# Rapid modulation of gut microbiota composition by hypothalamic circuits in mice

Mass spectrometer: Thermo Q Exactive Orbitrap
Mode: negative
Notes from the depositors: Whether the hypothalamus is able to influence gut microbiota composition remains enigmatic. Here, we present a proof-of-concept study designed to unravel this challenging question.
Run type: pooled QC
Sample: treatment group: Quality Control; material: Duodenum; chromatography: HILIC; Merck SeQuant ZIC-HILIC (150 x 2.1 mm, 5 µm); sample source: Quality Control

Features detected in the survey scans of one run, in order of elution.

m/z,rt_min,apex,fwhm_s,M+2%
84.010,7.54,6.6e4,71,-
126.906,7.54,5.1e4,39,-
172.099,7.54,5.0e4,23,-
62.985,7.54,3.8e4,19,-
79.955,7.54,3.4e4,26,-
197.067,7.59,5.5e5,13,-
301.023,7.59,5.1e5,10,-
187.039,7.59,4.5e5,10,-
152.003,7.59,4.4e5,13,-
214.057,7.59,1.8e5,10,-
227.009,7.59,1.4e5,16,-
133.011,7.59,1.2e5,23,-
189.036,7.59,1.1e5,23,-
254.026,7.59,1.1e5,16,-
155.875,7.59,1.0e5,23,-
277.065,7.59,9.6e4,10,-
88.005,7.59,7.6e4,62,-
257.819,7.59,7.4e4,13,-
242.052,7.59,7.0e4,29,-
159.973,7.59,5.4e4,13,-
313.238,7.59,5.3e4,104,-
150.993,7.59,4.9e4,52,-
229.938,7.59,4.6e4,16,-
222.027,7.59,3.2e4,26,-
185.094,7.59,2.9e4,26,-
173.094,7.59,2.8e4,39,-
189.932,7.59,2.8e4,29,-
133.057,7.59,2.7e4,42,-
136.864,7.65,5.1e5,39,-
595.288,7.65,3.5e5,10,-
229.156,7.65,3.4e5,19,-
465.318,7.65,2.4e5,10,-
498.289,7.65,1.9e5,16,-
96.010,7.65,1.6e5,71,-
254.029,7.65,1.3e5,16,-
100.005,7.65,1.0e5,68,-
91.012,7.65,9.8e4,23,-
137.037,7.65,9.0e4,68,-
248.922,7.65,9.0e4,13,-
245.007,7.65,8.4e4,16,-
272.026,7.65,7.6e4,16,-
63.993,7.65,6.1e4,45,-
142.983,7.65,6.0e4,23,-
138.972,7.65,4.1e4,65,-
192.035,7.70,2.1e5,23,-
103.041,7.70,6.1e4,88,-
161.011,7.70,5.5e4,58,-
239.078,7.75,1.2e5,13,-
138.861,7.75,9.0e4,42,-
197.013,7.75,7.7e4,45,-
163.909,7.75,6.7e4,36,-
175.013,7.81,5.7e5,13,-
174.018,7.81,5.2e5,16,-
367.052,7.81,4.5e5,13,-
174.963,7.81,4.3e5,13,-
599.321,7.81,4.3e5,13,-
302.968,7.81,4.2e5,13,-
304.965,7.81,3.2e5,10,-
315.039,7.81,2.0e5,19,-
113.026,7.81,1.8e5,19,-
336.929,7.81,1.8e5,16,-
338.926,7.81,1.3e5,23,-
118.024,7.81,1.3e5,32,-
279.035,7.81,1.2e5,16,-
127.005,7.81,9.7e4,16,-
243.012,7.81,8.1e4,23,-
296.981,7.81,6.9e4,62,-
265.020,7.81,5.8e4,19,-
375.276,7.81,5.1e4,43,-
243.062,7.86,5.5e5,13,-
266.088,7.86,4.8e5,13,-
571.289,7.86,4.7e5,16,-
276.036,7.86,2.8e5,16,-
184.959,7.86,2.7e5,13,-
175.087,7.86,2.4e5,16,-
182.983,7.86,2.4e5,65,-
273.020,7.86,2.0e5,36,-
175.040,7.86,2.0e5,19,-
321.046,7.86,1.5e5,16,-
220.083,7.86,1.0e5,39,-
187.099,7.86,8.3e4,26,-
172.027,7.86,6.3e4,68,-
193.036,7.86,5.1e4,71,-
160.063,7.86,5.1e4,107,-
158.010,7.86,3.8e4,45,-
204.125,7.92,4.0e5,10,-
91.027,7.92,2.6e5,36,-
253.031,7.92,1.1e5,19,-
72.993,7.92,9.6e4,49,-
90.990,7.92,7.6e4,36,-
304.236,7.92,3.6e4,23,-
242.052,7.97,5.2e5,16,-
190.929,7.97,4.2e5,20,-
217.030,7.97,3.1e5,10,-
146.940,7.97,1.7e5,23,-
187.943,7.97,1.3e5,13,-
226.013,7.97,8.5e4,19,-
142.983,7.97,5.4e4,16,-
155.011,8.02,4.5e5,10,-
144.993,8.02,6.2e4,10,-
326.209,8.02,6.1e4,13,-
84.991,8.02,4.4e4,52,-
134.051,8.02,3.5e4,46,-
82.961,8.08,4.0e5,13,-
178.978,8.08,5.5e4,16,-
141.925,8.08,3.7e4,26,-
451.269,8.08,2.3e4,26,-
524.298,8.19,3.2e5,20,-
385.246,8.25,1.9e5,16,-
256.094,8.25,9.3e4,13,-
471.282,8.25,3.6e4,20,-
397.246,8.30,2.4e5,16,-
143.036,8.30,8.8e4,20,-
792.534,8.30,5.3e4,16,-
514.324,8.30,5.1e4,13,-
788.548,8.30,4.1e4,16,-
217.030,8.36,3.5e5,19,-
268.082,8.36,3.4e5,10,-
372.214,8.36,3.0e5,10,-
358.199,8.36,2.5e5,19,-
778.563,8.36,1.7e5,13,-
336.169,8.36,1.6e5,10,-
441.272,8.36,6.3e4,16,-
173.096,8.36,5.7e4,13,-
833.606,8.36,4.5e4,23,-
742.540,8.36,3.5e4,23,-
403.307,8.36,2.7e4,23,-
68.996,8.41,4.8e5,23,-
295.609,8.41,4.2e5,16,-
213.125,8.41,3.3e5,9,-
332.165,8.41,2.0e5,16,-
592.225,8.41,1.7e5,9,-
66.010,8.41,1.1e5,13,-
429.272,8.41,9.1e4,16,-
528.282,8.41,7.2e4,16,-
132.014,8.41,4.3e4,29,-
140.987,8.46,4.1e5,19,-
180.017,8.46,3.3e5,13,-
248.114,8.46,2.6e5,13,-
273.020,8.46,2.4e5,22,-
334.177,8.46,2.1e5,19,-
144.104,8.46,1.6e5,13,-
188.094,8.46,1.6e5,19,-
140.011,8.46,6.2e4,32,-
202.109,8.46,3.6e4,26,-
311.223,8.46,1.7e4,19,-
90.981,8.52,3.0e5,16,-
186.072,8.52,2.1e5,16,-
238.130,8.52,2.1e5,10,-
182.998,8.52,1.8e5,35,-
331.207,8.52,1.2e5,16,-
269.087,8.52,8.0e4,22,-
195.101,8.52,5.6e4,13,-
144.047,8.52,2.5e4,26,-
209.067,8.57,5.9e5,16,-
119.036,8.57,5.7e5,13,-
211.094,8.57,4.5e5,16,-
220.083,8.57,4.4e5,13,-
357.215,8.57,4.2e5,10,-
129.021,8.57,3.9e5,39,-
237.026,8.57,3.8e5,10,-
99.010,8.57,3.7e5,13,-
101.025,8.57,3.4e5,13,-
318.150,8.57,3.4e5,13,-
427.257,8.57,3.1e5,13,-
172.959,8.57,3.0e5,13,-
146.029,8.57,2.3e5,42,-
255.072,8.57,2.3e5,10,-
261.124,8.57,2.1e5,13,-
276.017,8.57,2.1e5,10,-
111.010,8.57,1.7e5,13,-
149.047,8.57,1.4e5,35,-
120.014,8.57,1.0e5,23,-
456.282,8.57,9.9e4,19,-
239.078,8.57,9.8e4,19,-
85.030,8.57,8.7e4,16,-
141.987,8.57,7.5e4,19,-
84.010,8.57,7.0e4,148,-
144.993,8.57,6.9e4,32,-
168.068,8.57,6.8e4,39,-
486.293,8.57,5.7e4,19,-
166.016,8.57,5.7e4,90,-
183.005,8.57,5.0e4,32,-
116.908,8.57,4.8e4,35,-
194.083,8.57,4.8e4,26,-
293.176,8.57,4.7e4,22,-
125.026,8.57,4.4e4,29,-
117.057,8.57,3.9e4,36,-
182.924,8.57,3.1e4,32,-
666.163,8.57,2.7e4,39,-
289.069,8.62,2.8e5,13,-
71.014,8.62,2.8e5,13,-
91.027,8.62,2.6e5,36,-
294.601,8.62,2.5e5,19,-
296.617,8.62,1.9e5,13,-
272.062,8.62,1.8e5,16,-
383.230,8.62,1.3e5,16,-
130.931,8.62,1.3e5,23,-
61.986,8.62,1.2e5,16,-
415.257,8.62,1.2e5,16,-
